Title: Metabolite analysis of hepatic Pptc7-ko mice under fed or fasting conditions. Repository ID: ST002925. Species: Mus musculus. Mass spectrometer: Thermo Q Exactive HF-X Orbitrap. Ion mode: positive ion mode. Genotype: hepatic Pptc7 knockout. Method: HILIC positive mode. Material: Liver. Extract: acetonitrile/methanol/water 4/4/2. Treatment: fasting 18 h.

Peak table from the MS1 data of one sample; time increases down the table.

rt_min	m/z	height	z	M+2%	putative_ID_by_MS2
18.70	246.181	5.6e7	1	1	C11H24N3O3+
19.44	161.128	4.7e6	1	-	C7H17N2O2+
20.05	138.058	7.4e6	-	-
20.59	189.159	1.2e7	-	-	C9H21N2O2+
21.20	304.299	1.5e7	1	2	C21H38N+
21.22	685.434	8.1e6	1	10
21.22	708.510	4.4e6	1	13
21.31	663.453	2.1e7	1	11	Tris(2,4-di-tert-butylphenyl)phosphate, C42H63O4P [M+H]+
22.01	663.453	3.6e7	1	11	Tris(2,4-di-tert-butylphenyl)phosphate, C42H63O4P [M+H]+
22.01	304.299	1.3e7	1	2	C21H38N+
22.01	680.479	4.7e6	1	11
22.01	186.995	4.3e6	1	-
22.18	104.993	6.2e6	-	-
22.19	105.043	2.0e7	1	-
22.20	79.990	4.3e6	1	10
22.23	685.434	8.5e6	1	11
22.36	114.066	1.8e7	1	-
22.73	136.062	7.0e6	-	-	C5H6N5+
22.83	107.967	4.8e6	-	-
22.83	148.993	4.4e6	1	-
23.01	85.077	5.1e7	-	-
23.01	110.071	7.8e6	-	-
23.01	101.071	5.5e6	-	-
23.01	97.076	4.2e6	-	-
23.03	98.072	1.6e8	1	-
23.03	83.061	3.1e7	1	-
23.03	113.071	2.2e7	1	-	C5H9N2O+
23.03	140.082	1.1e7	1	-	C6H10N3O+
23.03	95.061	6.2e6	1	3
23.03	122.071	4.9e6	1	-	C6H8N3+
23.04	99.056	2.4e7	1	-
23.04	176.105	2.1e7	1	-
23.04	125.071	7.4e6	-	-	C6H9N2O+
23.09	202.108	5.7e6	1	-	C10H12N5+
23.11	81.045	8.9e7	1	-
23.11	96.069	5.5e6	-	-
23.14	124.051	4.5e6	-	-
23.16	167.092	1.4e7	1	-	C7H11N4O+
23.18	100.063	5.3e6	-	-
23.22	124.051	4.1e6	-	-
23.24	163.097	1.9e7	-	-	C8H11N4+
23.25	124.087	7.0e8	-	-
23.28	124.176	4.6e6	-	-
23.28	99.056	6.2e6	-	-
23.28	149.094	5.7e6	1	-
23.29	179.092	1.5e7	1	-	C8H11N4O+
23.29	67.030	8.7e6	-	-
23.29	166.108	8.4e6	1	-	C7H12N5+
23.29	68.050	5.7e6	-	-
23.29	84.045	5.3e6	-	-
23.29	98.048	4.8e6	1	-
23.31	94.053	1.4e7	-	-
23.32	83.061	4.8e6	-	-
23.35	67.030	8.5e6	-	-
23.36	99.056	4.4e6	-	-
23.37	124.087	7.5e8	-	-
23.37	137.095	1.3e7	-	-
23.37	125.084	8.0e6	1	-
23.37	100.063	4.1e6	-	-
23.38	98.048	4.7e6	-	-
23.41	67.030	9.8e6	-	-
23.42	84.045	4.8e6	-	-
23.50	99.056	4.5e6	-	-
23.52	94.053	1.4e7	-	-
23.52	140.058	6.5e6	-	-
23.53	99.056	4.1e6	-	-
23.55	125.084	4.6e6	-	-
23.63	67.030	9.3e6	-	-
23.78	99.056	4.1e6	-	-
23.78	98.048	4.1e6	-	-
23.82	67.030	7.0e6	-	-
24.02	125.084	4.7e6	-	-
24.07	83.061	4.3e6	-	-
24.08	67.030	7.3e6	-	-
24.34	137.095	7.2e6	-	-
24.34	98.048	4.9e6	-	-
24.35	125.084	4.9e6	-	-
24.46	99.056	4.5e6	-	-
24.57	67.030	9.0e6	-	-
24.68	98.048	4.0e6	-	-
